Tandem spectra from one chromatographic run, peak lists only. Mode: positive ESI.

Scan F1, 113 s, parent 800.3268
280.097:100 540.213:27 540.715:18 410.154:10 345.076:10 281.100:8 541.214:8 283.106:7 410.656:4

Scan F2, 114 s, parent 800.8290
280.097:100 540.211:23 540.713:14 283.106:12 410.154:9 281.099:6 541.215:6 345.075:6 410.655:4 363.087:4

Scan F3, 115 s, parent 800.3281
280.097:100 540.213:27 540.715:18 283.105:9 345.077:8 541.215:8 410.156:6 281.099:4 363.090:4 542.208:4 410.655:4 605.193:4

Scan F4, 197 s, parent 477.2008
84.959:100 267.106:81 249.091:43 313.107:42 295.097:40 285.112:32 331.119:15 303.122:13 221.060:13 268.110:13 239.070:12 257.081:7 250.095:6 285.076:6

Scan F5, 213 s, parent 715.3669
313.108:100 295.097:93 505.233:65 331.119:56 523.245:23 506.235:20 314.112:14 296.101:11 524.249:6 332.122:6 267.102:5 84.959:5 249.091:4

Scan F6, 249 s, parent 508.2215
267.111:100 264.103:31 268.114:5 386.163:3

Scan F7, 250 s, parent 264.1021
264.102:100 219.092:13 138.057:9 199.064:8 91.054:8 169.056:8 120.081:7 70.065:6 245.128:5 160.052:4

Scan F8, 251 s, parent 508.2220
267.111:100 264.102:31 268.113:5 386.163:4

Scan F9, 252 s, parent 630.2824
264.102:100 386.163:32 386.665:18 265.106:7 387.166:5

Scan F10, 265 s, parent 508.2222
267.110:100 264.102:31 268.114:5 386.162:4

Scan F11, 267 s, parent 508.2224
267.111:100 264.102:37 268.113:4 386.162:4

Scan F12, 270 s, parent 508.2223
267.111:100 264.102:33 268.113:4

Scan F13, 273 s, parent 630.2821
264.102:100 386.163:27 386.665:12 265.106:7 387.167:3

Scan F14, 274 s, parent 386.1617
264.102:100 283.076:14 301.087:13 245.128:9 265.106:6 140.067:5 120.081:5 70.065:5 154.074:5 319.095:5 228.082:3

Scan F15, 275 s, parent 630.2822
264.102:100 386.162:29 386.664:14 265.104:7 387.166:4

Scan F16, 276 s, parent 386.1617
264.102:100 301.087:11 283.076:11 120.081:8 265.104:7 245.128:6 319.095:5 140.068:5 70.065:4 228.081:4 217.133:3

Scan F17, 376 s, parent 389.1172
389.117:100 139.084:24 238.107:15 157.042:5 122.058:3

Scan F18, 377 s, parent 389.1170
389.118:100 139.084:23 238.106:13 138.065:7 157.043:6 122.058:4

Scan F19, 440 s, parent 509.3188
282.168:100 250.141:29 283.172:13 250.116:6 251.145:3

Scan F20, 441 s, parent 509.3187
282.167:100 250.142:28 283.171:14 251.145:4

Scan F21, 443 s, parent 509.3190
282.168:100 250.142:27 283.170:12 251.145:4

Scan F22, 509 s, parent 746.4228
264.136:100 265.139:21 505.281:13 506.284:5

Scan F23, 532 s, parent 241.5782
173.083:100 159.068:46 144.081:16 186.091:14 172.076:13 119.049:13 160.075:8 130.065:5 174.090:4 98.975:4 184.076:3

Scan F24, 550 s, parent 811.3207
409.162:100 425.140:71 410.166:24 426.145:19 427.137:5

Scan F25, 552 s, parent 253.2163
184.075:100 173.084:56 198.092:43 199.099:13 144.081:11 200.107:10 186.091:9 172.076:6

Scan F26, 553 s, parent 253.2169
184.076:100 173.084:50 198.092:29 199.099:12 186.092:11 144.082:9 200.107:9 212.106:4 172.077:4 130.064:3

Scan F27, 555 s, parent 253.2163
173.084:100 184.076:30 198.092:19 144.081:18 186.092:12 172.076:7 212.107:6 200.107:4 130.066:4 174.091:4

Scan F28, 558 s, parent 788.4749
278.151:100 279.155:17 533.312:16 534.315:6 296.162:4

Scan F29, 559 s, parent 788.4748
278.152:100 279.155:17 533.313:15 534.316:6 296.162:3

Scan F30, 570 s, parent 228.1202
217.113:100 208.109:35 156.070:29 209.100:18

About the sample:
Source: Burkholderia
Instrument: impact
Time: 24 h
Treatment: untreated control
Extract: ethyl acetate
Strain: Burkholderia ambifaria H14274
Medium: LB
Dataset: Burkholderia trimethoprim LB
